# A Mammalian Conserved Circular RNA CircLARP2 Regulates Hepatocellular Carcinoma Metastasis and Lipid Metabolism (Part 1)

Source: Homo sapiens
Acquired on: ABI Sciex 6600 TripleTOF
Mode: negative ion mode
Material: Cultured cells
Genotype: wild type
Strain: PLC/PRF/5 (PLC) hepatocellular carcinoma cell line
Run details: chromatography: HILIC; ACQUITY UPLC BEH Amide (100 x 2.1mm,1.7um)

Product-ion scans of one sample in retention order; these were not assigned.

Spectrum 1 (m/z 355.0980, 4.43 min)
74.0274 5
89.0149 5
100.0363 5
102.0532 11
130.0895 27
132.0828 5
134.0115 11
146.0436 100
163.0942 5

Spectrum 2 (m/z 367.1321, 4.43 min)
71.0134 4
102.0589 22
113.0248 4
115.0188 7
146.0487 100
164.0719 6
169.0277 4
187.0412 10
277.0721 11

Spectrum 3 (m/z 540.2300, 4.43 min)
100.0419 5
103.0550 5
119.0347 8
147.0455 13
164.0701 100
218.0964 10
240.0764 8
240.0895 5
283.1582 8
371.1699 13

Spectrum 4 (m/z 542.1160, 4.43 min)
130.0847 100
164.0611 7
204.0212 60
218.1026 14
242.0814 7
299.1415 34
371.1483 7
371.1862 14
414.2442 7
442.2484 7

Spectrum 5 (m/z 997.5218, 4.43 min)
130.0895 6
204.0252 10
204.0312 3
299.1099 3
299.1415 10
371.1618 3
615.7834 3
659.2847 6
937.4898 6
949.4753 3
967.5199 18
968.5035 3
979.5018 6
979.5193 6
997.5352 100

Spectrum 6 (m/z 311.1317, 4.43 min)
59.0144 48
60.0182 8
71.0169 38
72.0186 12
85.0330 6
89.0269 100
90.0280 51
113.0263 9
114.0309 6
130.0895 63
131.0899 63

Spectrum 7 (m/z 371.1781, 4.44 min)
59.0155 6
71.0157 15
88.0379 100
90.0307 6
130.0863 24
131.0915 12
132.0117 6
132.0876 6
132.0989 6
138.0131 6
146.0792 30
210.0562 6
210.0826 6
218.1026 77
240.0786 12

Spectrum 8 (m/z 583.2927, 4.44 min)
130.0831 12
146.0521 12
218.0943 6
315.0794 6
315.0919 6
315.1069 6
317.0779 6
414.2442 83
430.2190 100
431.2134 6
446.1901 6
446.2079 6

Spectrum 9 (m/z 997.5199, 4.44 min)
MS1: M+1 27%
146.0470 8
315.0919 8
414.2528 52
430.2102 40
430.2306 16
828.5017 8
937.4511 8
937.4898 8
937.5286 24
938.5054 8
949.4883 8
953.8491 8
967.5199 100
967.5767 8
968.5079 16
968.5298 8
979.5150 16
979.5721 8

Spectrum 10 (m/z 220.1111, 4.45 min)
41.9967 20
43.0163 20
44.0108 20
58.0276 20
59.0111 80
71.0086 40
71.0429 20
71.0512 80
72.0126 20
72.0508 40
73.0153 20
73.0237 20
73.0514 20
74.0225 40
88.0418 100
89.0268 100
89.0348 40
89.0467 20
90.0426 80
90.0506 20
146.0843 80
148.0900 80

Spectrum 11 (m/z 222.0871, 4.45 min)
43.0190 100
72.0520 100
102.0546 100
119.0499 100
130.0831 100
148.0832 100
190.0490 100

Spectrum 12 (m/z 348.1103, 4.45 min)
41.9985 25
43.0006 50
83.0160 50
85.0057 50
88.0418 100
89.0215 25
100.0432 50
101.0224 50
102.0574 25
116.0337 25
126.9007 25
127.0147 50
130.0847 75
145.0264 25
146.0401 25
146.0843 75
157.0271 50
186.0393 25
187.0373 100
217.0517 75
218.0984 75
247.0584 75

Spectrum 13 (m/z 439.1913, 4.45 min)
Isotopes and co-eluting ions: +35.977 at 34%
88.0405 69
146.0792 14
218.1004 100

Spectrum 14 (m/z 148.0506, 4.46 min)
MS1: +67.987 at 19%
41.0046 100

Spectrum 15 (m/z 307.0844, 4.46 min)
59.0144 10
71.0110 29
71.0216 19
85.0109 100
113.0158 10
115.0188 39
138.0164 10
145.0281 19
146.0792 10
157.0306 19
169.0313 10
187.0392 29
217.0496 39

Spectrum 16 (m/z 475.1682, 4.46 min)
88.0392 33
146.0843 8
218.1046 100

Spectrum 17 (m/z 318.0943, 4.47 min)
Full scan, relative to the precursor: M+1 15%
43.0024 21
71.0157 10
85.0096 10
88.0366 10
89.0268 31
100.0362 10
115.0203 31
127.0258 10
142.0535 10
145.0315 10
146.0809 10
154.0498 21
157.0324 31
187.0411 100
217.0538 21
251.9992 10
256.0527 10

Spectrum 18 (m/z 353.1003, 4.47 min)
59.0154 27
60.0203 8
61.0172 8
89.0215 16
100.0404 20
101.0238 8
119.0361 20
120.0393 12
121.0390 12
130.0847 100
131.0947 36
132.0133 48
132.0940 50

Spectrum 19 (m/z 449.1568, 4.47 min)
83.0160 13
85.0096 21
100.0390 9
101.0281 5
130.0863 5
142.0485 33
145.0298 34
154.0498 5
187.0430 26
217.0538 21
218.1025 53
228.0687 25
247.0673 75
330.1021 5
348.1044 100
349.1171 5
449.1570 32

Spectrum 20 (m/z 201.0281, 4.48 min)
59.0154 80
78.9634 100
87.0545 32
115.0821 16
124.9974 16
130.0895 48
140.1008 16
199.0343 16

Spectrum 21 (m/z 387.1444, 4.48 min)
71.0133 7
88.0418 100
146.0452 40
146.0792 36
218.1004 61

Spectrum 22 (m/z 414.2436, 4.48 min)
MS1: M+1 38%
88.0392 100
130.0863 24
146.0452 40
146.0792 24
218.1046 84
240.0719 8
256.0617 8
283.1510 8
285.0766 8
414.2469 57

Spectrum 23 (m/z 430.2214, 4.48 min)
59.0133 6
88.0379 6
100.0390 6
130.0927 22
142.0518 11
145.0315 11
146.0401 6
154.0446 6
168.0426 6
184.0038 6
184.0591 11
187.0392 6
198.0582 6
227.0639 6
228.0750 6
240.0676 6
281.0930 6
299.1049 11
313.1194 11
330.0944 11
414.2354 11
430.2217 100

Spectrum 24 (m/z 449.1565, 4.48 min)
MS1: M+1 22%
83.0134 15
85.0096 12
100.0446 5
142.0501 35
145.0349 30
154.0463 7
187.0430 24
198.0543 6
217.0496 30
228.0644 31
246.0766 10
247.0606 97
248.0688 5
330.0918 6
348.1070 100
349.1092 4
449.1510 29

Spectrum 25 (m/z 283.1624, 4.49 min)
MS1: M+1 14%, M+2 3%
61.9892 100
130.0879 42

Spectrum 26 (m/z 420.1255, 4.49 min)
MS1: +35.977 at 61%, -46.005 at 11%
78.9585 20
88.0406 21
124.9990 19
146.0453 4
146.0793 7
152.9966 9
199.0325 100
218.1068 13

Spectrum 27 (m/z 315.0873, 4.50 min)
43.0209 15
58.0319 15
59.0101 5
59.0165 15
71.0169 5
74.0262 5
84.0137 5
88.0353 5
89.0242 74
102.0589 43
128.0351 5
130.0847 10
146.0487 100
146.0877 5
173.0188 5
216.9980 5
218.1047 5
225.0865 5
241.0331 5
255.2216 5

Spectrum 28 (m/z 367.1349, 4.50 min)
102.0561 17
146.0470 100

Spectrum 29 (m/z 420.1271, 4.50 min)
78.9585 5
125.0037 25
199.0384 100

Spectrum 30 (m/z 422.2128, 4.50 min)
125.0006 16
130.0847 5
157.1311 7
167.0460 5
199.0364 36
201.1254 100

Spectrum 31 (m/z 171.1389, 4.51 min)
43.0172 100

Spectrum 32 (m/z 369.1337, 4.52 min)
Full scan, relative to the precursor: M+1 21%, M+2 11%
46.9952 40
59.0165 10
89.0242 5
100.0391 17
119.0377 14
148.0439 100

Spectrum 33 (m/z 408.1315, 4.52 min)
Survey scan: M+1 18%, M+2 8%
71.0181 23
83.0134 9
85.0071 34
100.0433 17
101.0225 7
113.0263 21
115.0233 12
142.0536 12
143.1257 7
145.0333 59
154.0481 7
157.0307 12
169.0295 9
187.0412 37
187.1104 58
217.0456 62
228.0688 16
247.0608 9
307.0797 100
307.1068 9
318.0946 17
408.1269 29

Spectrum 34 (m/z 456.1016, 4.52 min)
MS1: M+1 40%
88.0406 30
146.0775 11
199.0364 7
218.1026 100

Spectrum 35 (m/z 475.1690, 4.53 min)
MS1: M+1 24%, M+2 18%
88.0419 43
146.0826 8
218.1047 100

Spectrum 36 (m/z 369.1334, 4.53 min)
46.9970 47
59.0154 24
89.0228 10
100.0389 22
101.0265 15
119.0329 15
148.0437 100

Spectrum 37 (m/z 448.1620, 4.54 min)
58.0318 5
83.0159 16
84.0136 13
85.0082 11
100.0403 6
112.0394 5
142.0517 45
144.0330 16
145.0314 28
154.0514 18
186.0487 17
187.0371 15
216.0548 16
217.0535 32
218.0981 11
227.0722 18
228.0706 9
246.0675 89
247.0582 71
288.0877 6
347.1085 63
348.1067 100

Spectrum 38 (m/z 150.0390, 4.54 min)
46.9980 29
48.9925 100
92.0213 14

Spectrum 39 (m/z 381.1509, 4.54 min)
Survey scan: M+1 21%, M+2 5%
72.0495 8
74.0237 40
98.0240 10
116.0335 77
160.0594 100

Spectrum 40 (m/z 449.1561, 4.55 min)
83.0159 10
85.0108 5
100.0389 5
142.0500 34
145.0314 25
154.0496 9
168.0424 4
187.0390 18
217.0494 27
228.0685 31
247.0604 100
348.1067 70

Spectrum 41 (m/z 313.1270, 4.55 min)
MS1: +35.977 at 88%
46.9980 50
74.0237 50
114.0173 50
141.0621 50
149.0508 100
150.0526 50
160.0577 50
164.0717 50
189.0681 100
225.0948 50
252.0973 50

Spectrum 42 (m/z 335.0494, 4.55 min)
46.9971 81
100.0404 14
130.0878 10
147.0453 7
148.0438 100

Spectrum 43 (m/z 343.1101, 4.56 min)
41.9976 4
72.0472 13
74.0286 36
96.0090 9
98.0227 13
116.0336 69
130.0846 9
130.0926 4
148.0370 4
160.0595 100
210.0702 4
212.1035 4
228.1662 4
283.2644 4

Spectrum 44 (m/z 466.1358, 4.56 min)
85.0018 14
130.0846 14
142.0501 14
148.0404 29
218.0941 14
245.1054 14
343.1644 14
346.0023 14
406.0966 14
466.1337 100

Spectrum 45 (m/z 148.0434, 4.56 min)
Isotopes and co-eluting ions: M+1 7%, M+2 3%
46.9961 100

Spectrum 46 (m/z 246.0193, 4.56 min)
46.9951 100
59.0197 5
78.9609 8
100.0376 5
148.0438 16

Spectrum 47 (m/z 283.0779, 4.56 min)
61.9891 100

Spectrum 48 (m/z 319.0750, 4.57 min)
46.9942 78
59.0100 7
61.9869 20
72.9913 7
88.0378 20
98.0240 13
100.0390 13
130.0910 26
146.0808 20
148.0455 100
150.0388 7
189.0662 13
208.9983 7
218.0941 7

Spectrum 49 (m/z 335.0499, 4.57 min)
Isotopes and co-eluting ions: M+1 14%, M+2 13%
46.9961 100
100.0404 6
148.0421 96

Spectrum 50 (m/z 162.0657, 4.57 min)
42.0049 33
74.0286 67
76.0295 100
98.0602 33
100.0292 33

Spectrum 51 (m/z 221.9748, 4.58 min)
46.9961 100
59.0154 7
78.9559 37
100.0348 7
125.0021 15

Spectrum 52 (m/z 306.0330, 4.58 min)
46.9971 67
58.9971 27
70.0280 13
84.0150 13
85.0031 13
88.0405 13
99.0535 13
114.0248 13
148.0455 100
185.9837 13
191.0499 13
235.1186 13
246.0060 13
250.1423 27

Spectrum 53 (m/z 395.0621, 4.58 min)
46.9980 60
59.0154 20
74.0225 60
116.0337 60
148.0438 100
160.0596 40
174.0609 20
207.9961 20
229.9718 20
294.0113 20
351.0757 20

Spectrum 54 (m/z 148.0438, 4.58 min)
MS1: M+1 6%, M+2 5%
46.9980 100

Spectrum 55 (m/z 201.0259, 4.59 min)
59.0133 100
78.9572 18
157.0341 9

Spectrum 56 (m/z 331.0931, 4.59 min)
46.9990 6
72.0377 6
72.0496 11
74.0250 54
88.0418 6
98.0227 28
100.0390 6
116.0337 100
119.0407 6
144.0652 6
160.0649 47
258.9139 6

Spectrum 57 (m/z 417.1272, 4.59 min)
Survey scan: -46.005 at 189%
74.0262 14
88.0432 9
98.0227 7
116.0337 78
146.0792 4
160.0631 100
218.1025 12

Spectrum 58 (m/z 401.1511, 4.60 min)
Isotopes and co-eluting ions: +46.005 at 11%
46.9933 10
74.0238 30
74.0311 20
88.0380 30
116.0413 58
146.0844 30
148.0423 20
160.0579 100
161.0603 10
180.0740 20
181.0520 20
218.1027 40
240.0852 10
301.1183 10
357.1258 10
395.0703 20

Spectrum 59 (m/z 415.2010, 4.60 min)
46.9981 26
59.0144 9
113.0667 9
116.0338 18
116.0731 100
120.0133 9
130.0880 18
143.1140 18
147.0643 9
148.0440 26
160.0473 9
160.0704 18
165.0633 9
169.0935 9
169.1283 9
180.0645 9
181.0520 9
184.0516 18
187.1009 9
254.1364 18
335.0839 18
415.2030 44

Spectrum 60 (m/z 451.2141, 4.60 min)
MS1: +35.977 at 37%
83.0109 50
92.9376 50
116.0656 50
130.0848 100
136.0410 50
148.0423 50
184.0364 50
187.0374 50
187.1085 50
202.0591 50
218.0508 50
218.1006 50
226.1525 50
230.0701 100
248.0646 100
249.0659 50
302.1090 50
350.1158 100
350.1315 100
371.0591 100
415.1944 100
421.2000 100

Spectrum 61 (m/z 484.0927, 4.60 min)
46.9991 12
148.0389 24
160.0615 12
184.0650 6
221.9754 6
319.0076 6
324.0695 6
421.2029 6
484.0874 100

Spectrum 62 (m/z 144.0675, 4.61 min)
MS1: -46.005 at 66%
41.9994 100

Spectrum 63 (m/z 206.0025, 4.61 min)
46.9962 100
